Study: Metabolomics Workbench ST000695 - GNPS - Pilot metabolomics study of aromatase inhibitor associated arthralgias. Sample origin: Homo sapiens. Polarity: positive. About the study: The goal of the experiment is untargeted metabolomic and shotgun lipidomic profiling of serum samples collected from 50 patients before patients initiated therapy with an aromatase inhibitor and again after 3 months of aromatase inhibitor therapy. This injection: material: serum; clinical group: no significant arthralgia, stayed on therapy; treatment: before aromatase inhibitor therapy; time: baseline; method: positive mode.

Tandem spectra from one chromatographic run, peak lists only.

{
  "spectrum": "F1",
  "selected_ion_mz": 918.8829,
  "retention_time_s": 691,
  "peaks": [[575.5056, 6], [612.8918, 9], [613.8893, 100], [614.8942, 22], [617.5803, 4], [619.6026, 43], [621.6173, 22], [645.6166, 50], [647.6312, 13], [901.8544, 9], [918.8755, 70]]
}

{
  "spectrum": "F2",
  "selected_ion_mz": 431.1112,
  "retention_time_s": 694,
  "peaks": [[116.9682, 13], [195.0363, 58], [237.0833, 100], [431.1145, 9]]
}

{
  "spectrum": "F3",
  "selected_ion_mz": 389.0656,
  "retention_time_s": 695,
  "peaks": [[116.9678, 24], [195.0361, 100], [371.0551, 19], [389.0651, 6]]
}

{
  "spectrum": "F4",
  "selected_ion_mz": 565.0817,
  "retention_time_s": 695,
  "peaks": [[195.0357, 22], [310.9971, 5], [329.0052, 13], [371.0548, 100], [565.0891, 9]]
}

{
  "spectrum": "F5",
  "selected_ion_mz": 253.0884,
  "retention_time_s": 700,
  "peaks": [[59.0632, 47], [116.9687, 68], [134.9783, 6], [195.0365, 100], [253.0906, 11]]
}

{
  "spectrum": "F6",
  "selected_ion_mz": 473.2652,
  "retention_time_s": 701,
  "peaks": [[59.0614, 15], [116.9672, 21], [134.9772, 8], [195.0368, 100], [237.0837, 97], [279.0813, 9], [279.0951, 32], [388.2009, 6], [412.9893, 4], [473.2646, 93]]
}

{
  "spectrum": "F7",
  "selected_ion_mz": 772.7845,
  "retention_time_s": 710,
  "peaks": [[184.0726, 12], [279.2324, 4], [298.2748, 4], [475.5254, 44], [492.5557, 7], [517.5010, 3], [571.6180, 4], [755.7630, 81], [772.7930, 100]]
}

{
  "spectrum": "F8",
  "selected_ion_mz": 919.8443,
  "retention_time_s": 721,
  "peaks": [[59.0626, 5], [613.8917, 39], [614.8940, 76], [615.8940, 5], [919.8422, 100]]
}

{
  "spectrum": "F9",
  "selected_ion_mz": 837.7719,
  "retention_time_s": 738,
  "peaks": [[59.0628, 3], [184.0738, 2], [537.4875, 6], [538.4885, 10], [549.4859, 2], [550.4911, 2], [551.5005, 2], [552.5073, 4], [563.5045, 8], [564.5063, 16], [565.5221, 1], [566.5294, 2], [577.5188, 3], [578.5231, 10], [592.5317, 1], [654.6102, 4], [778.6048, 8], [837.7699, 100]]
}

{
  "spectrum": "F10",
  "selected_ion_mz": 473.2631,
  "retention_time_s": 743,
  "peaks": [[59.0627, 19], [116.9684, 9], [195.0358, 52], [237.0829, 56], [279.0930, 11], [473.2650, 100]]
}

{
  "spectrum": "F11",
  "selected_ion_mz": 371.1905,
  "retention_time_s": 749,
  "peaks": [[59.0627, 28], [116.9677, 42], [129.0552, 5], [134.9792, 5], [195.0359, 100], [268.2657, 9], [268.9500, 10], [310.9976, 21], [329.0083, 34], [353.0460, 9], [354.3790, 5]]
}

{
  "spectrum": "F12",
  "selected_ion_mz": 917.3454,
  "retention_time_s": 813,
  "peaks": [[611.8794, 4], [612.8849, 52], [613.8916, 28], [614.8959, 2], [917.3454, 100]]
}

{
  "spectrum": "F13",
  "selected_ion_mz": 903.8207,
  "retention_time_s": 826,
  "peaks": [[601.5016, 2], [602.5222, 8], [603.5317, 22], [604.5384, 40], [605.5455, 4], [606.5508, 4], [606.5623, 4], [623.5251, 2], [630.5685, 3], [709.5327, 2], [903.8138, 100]]
}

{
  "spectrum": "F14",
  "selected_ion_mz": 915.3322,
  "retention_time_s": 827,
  "peaks": [[609.8693, 4], [610.8710, 26], [611.8789, 33], [612.8875, 21], [613.8921, 6], [915.3340, 100]]
}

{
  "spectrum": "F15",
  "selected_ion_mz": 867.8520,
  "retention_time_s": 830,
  "peaks": [[579.5367, 48], [580.5402, 100]]
}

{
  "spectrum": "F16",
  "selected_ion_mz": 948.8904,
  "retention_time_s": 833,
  "peaks": [[59.0627, 1], [100.1128, 5], [808.5724, 4], [948.8948, 100]]
}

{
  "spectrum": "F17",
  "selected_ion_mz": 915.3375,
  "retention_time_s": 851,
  "peaks": [[609.8608, 3], [610.8724, 28], [611.8790, 32], [612.8865, 18], [613.8920, 6], [915.3344, 100]]
}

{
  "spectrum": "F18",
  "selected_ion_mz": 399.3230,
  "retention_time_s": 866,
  "peaks": [[59.0626, 6], [123.1186, 1], [173.0956, 8], [195.0376, 2], [199.0711, 4], [205.0504, 3], [217.0173, 16], [256.9639, 3], [269.1888, 2], [274.9716, 2], [296.2943, 4], [299.1617, 5], [338.9616, 24], [339.0447, 2], [339.1588, 5], [353.3214, 2], [363.3120, 2], [381.3152, 31], [382.3680, 5], [399.3260, 100]]
}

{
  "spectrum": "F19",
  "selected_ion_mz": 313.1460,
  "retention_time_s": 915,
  "peaks": [[62.9840, 4], [91.0552, 87], [105.0274, 10], [149.0237, 100], [187.0363, 6], [205.0853, 23], [217.0180, 4], [222.1205, 5], [226.9887, 10], [255.0638, 4], [269.0320, 8], [278.1871, 7], [296.1525, 5], [296.1960, 18], [296.2667, 8], [313.1469, 31]]
}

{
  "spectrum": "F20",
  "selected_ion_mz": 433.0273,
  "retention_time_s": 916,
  "peaks": [[116.9682, 8], [119.0853, 7], [135.0832, 6], [136.0808, 7], [195.0357, 28], [196.0376, 12], [217.0176, 18], [221.0101, 5], [237.0836, 13], [238.0891, 10], [239.0006, 100], [239.0868, 27], [263.0518, 9], [314.9785, 5], [345.0550, 8], [389.0343, 4], [415.2134, 5], [416.2172, 16], [416.2457, 9], [433.0275, 44]]
}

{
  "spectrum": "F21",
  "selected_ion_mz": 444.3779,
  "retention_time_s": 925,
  "peaks": [[59.0630, 72], [129.0528, 5], [185.1171, 13], [196.0352, 5], [217.0174, 7], [250.1799, 44], [315.1805, 55], [347.3117, 15], [384.2224, 33], [409.3453, 5], [427.3118, 96], [427.3742, 39], [444.3794, 100]]
}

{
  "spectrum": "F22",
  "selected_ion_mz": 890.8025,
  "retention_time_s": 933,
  "peaks": [[59.0624, 5], [591.5294, 4], [808.5530, 9], [890.8021, 100]]
}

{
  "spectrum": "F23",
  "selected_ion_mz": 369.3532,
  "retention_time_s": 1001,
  "peaks": [[59.0637, 3], [95.0852, 2], [101.0591, 3], [109.0993, 2], [116.9676, 2], [119.0835, 2], [121.1029, 2], [123.1214, 2], [133.1002, 2], [135.1161, 5], [147.1162, 6], [149.1343, 6], [161.1345, 4], [175.0338, 2], [175.1483, 2], [195.0349, 5], [243.2063, 2], [257.2242, 3], [309.0074, 8], [324.3266, 35], [327.0729, 3], [352.2372, 9], [369.3531, 100]]
}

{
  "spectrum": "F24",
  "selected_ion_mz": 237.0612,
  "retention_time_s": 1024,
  "peaks": [[88.9374, 5], [116.9684, 100], [134.9787, 7], [195.0364, 88]]
}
